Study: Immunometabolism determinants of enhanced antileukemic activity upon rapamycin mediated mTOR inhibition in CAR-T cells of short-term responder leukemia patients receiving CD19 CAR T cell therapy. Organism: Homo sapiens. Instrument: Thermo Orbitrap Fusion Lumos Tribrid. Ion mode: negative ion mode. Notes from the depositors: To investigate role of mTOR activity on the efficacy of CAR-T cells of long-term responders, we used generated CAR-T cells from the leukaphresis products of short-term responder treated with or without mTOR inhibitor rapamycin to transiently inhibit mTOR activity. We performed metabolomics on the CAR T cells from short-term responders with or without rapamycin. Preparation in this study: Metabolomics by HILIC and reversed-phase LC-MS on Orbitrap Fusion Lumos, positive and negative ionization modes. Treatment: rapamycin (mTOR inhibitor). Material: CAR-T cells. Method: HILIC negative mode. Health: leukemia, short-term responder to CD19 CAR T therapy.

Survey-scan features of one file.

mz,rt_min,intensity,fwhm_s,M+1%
147.9466,9.46,6.8e4,79,-
252.9783,9.47,1.9e5,21,-
212.9275,9.47,1.4e5,21,-
310.9021,9.47,1.3e5,20,-
233.9242,9.47,1.3e5,23,-
370.8687,9.47,8.2e4,22,-
350.8607,9.47,7.0e4,47,-
315.9279,9.47,6.4e4,20,-
330.9558,9.47,6.2e4,19,-
289.9083,9.47,6.0e4,24,-
274.8802,9.47,5.5e4,49,-
334.9385,9.47,5.4e4,14,-
196.9943,9.48,3.6e5,19,-
116.9725,9.48,1.7e5,31,-
234.9210,9.48,1.7e5,20,-
314.9297,9.48,1.6e5,20,-
366.8863,9.48,7.8e4,22,21
243.0096,9.48,6.9e4,71,-
254.9610,9.49,1.0e5,17,-
237.9499,9.49,9.1e4,21,-
258.9571,9.49,5.7e4,16,-
114.9205,9.50,6.1e4,3,-
176.9495,9.51,5.4e4,14,-
112.9551,9.52,7.2e4,8,-
116.9338,9.52,4.7e4,4,-
132.9531,9.52,4.4e4,14,-
292.9460,9.52,1.0e5,35,-
95.9523,9.52,8.6e4,8,-
236.9712,9.52,6.5e4,14,-
299.0062,9.52,5.6e4,13,-
218.0064,9.52,5.3e4,14,-
270.9260,9.52,4.5e4,13,-
192.9586,9.55,1.1e5,14,-
194.9556,9.55,4.1e4,11,-
197.8080,9.58,5.0e4,3,-
136.8918,9.59,3.3e5,5,-
135.8948,9.59,1.0e5,8,-
213.0283,9.59,6.3e4,14,-
153.8687,9.59,5.8e4,4,-
155.8657,9.59,5.1e4,3,-
132.9003,9.59,4.6e4,6,-
137.8919,9.59,4.5e4,3,-
98.9720,9.61,3.7e5,10,-
263.9498,9.61,3.2e5,10,10
245.9837,9.61,1.3e5,13,-
274.9754,9.61,5.3e4,6,-
212.9648,9.61,4.2e4,23,-
223.0394,9.61,3.3e5,15,-
115.0037,9.61,1.7e5,68,-
239.0076,9.61,1.1e5,9,-
123.9021,9.62,2.9e5,3,-
261.0629,9.62,2.7e5,8,-
166.0720,9.62,1.3e5,8,-
195.9058,9.62,1.3e5,24,-
130.0510,9.62,1.2e5,4,-
299.0198,9.62,1.2e5,10,-
398.1236,9.62,5.1e4,10,-
263.0589,9.62,4.7e4,7,-
241.0047,9.62,4.4e4,7,-
394.0553,9.63,4.5e5,6,21
100.9337,9.63,2.4e5,5,-
303.1099,9.63,2.1e5,8,-
369.1132,9.63,1.9e5,7,15
429.1254,9.63,1.9e5,7,-
334.0345,9.63,1.5e5,7,20
435.1424,9.63,1.3e5,8,-
285.0993,9.63,1.3e5,8,-
132.9235,9.63,5.7e4,18,-
432.9537,9.63,5.0e4,8,-
215.0924,9.63,4.9e4,36,-
192.9114,9.64,4.1e4,21,-
191.0198,9.65,1.3e5,14,-
115.9208,9.65,1.1e5,18,-
195.0448,9.65,1.1e5,14,-
341.9660,9.65,8.1e4,10,-
173.0455,9.65,7.5e4,9,-
113.9890,9.65,7.4e4,66,-
72.0091,9.65,6.6e4,9,-
159.0663,9.65,6.5e4,38,-
167.0791,9.66,1.1e5,8,-
149.0519,9.66,9.9e4,8,-
289.9923,9.66,8.1e4,12,-
165.0902,9.66,6.9e4,6,-
255.0470,9.66,6.4e4,20,-
165.0604,9.66,6.3e4,5,-
272.8832,9.67,3.2e5,50,-
339.0402,9.67,3.1e5,8,-
285.9998,9.67,2.4e5,11,9
263.0520,9.67,2.3e5,10,-
115.0401,9.67,1.9e5,29,-
273.8831,9.67,6.5e4,49,-
305.0368,9.67,5.6e4,10,-
240.0473,9.67,5.2e4,12,-
285.0340,9.67,4.8e4,8,-
447.0985,9.67,4.3e4,6,-
165.0924,9.67,4.1e4,5,-
323.0643,9.68,3.7e5,11,12
290.9688,9.68,2.0e5,10,-
165.0856,9.68,9.6e4,8,-
165.0197,9.68,9.0e4,16,-
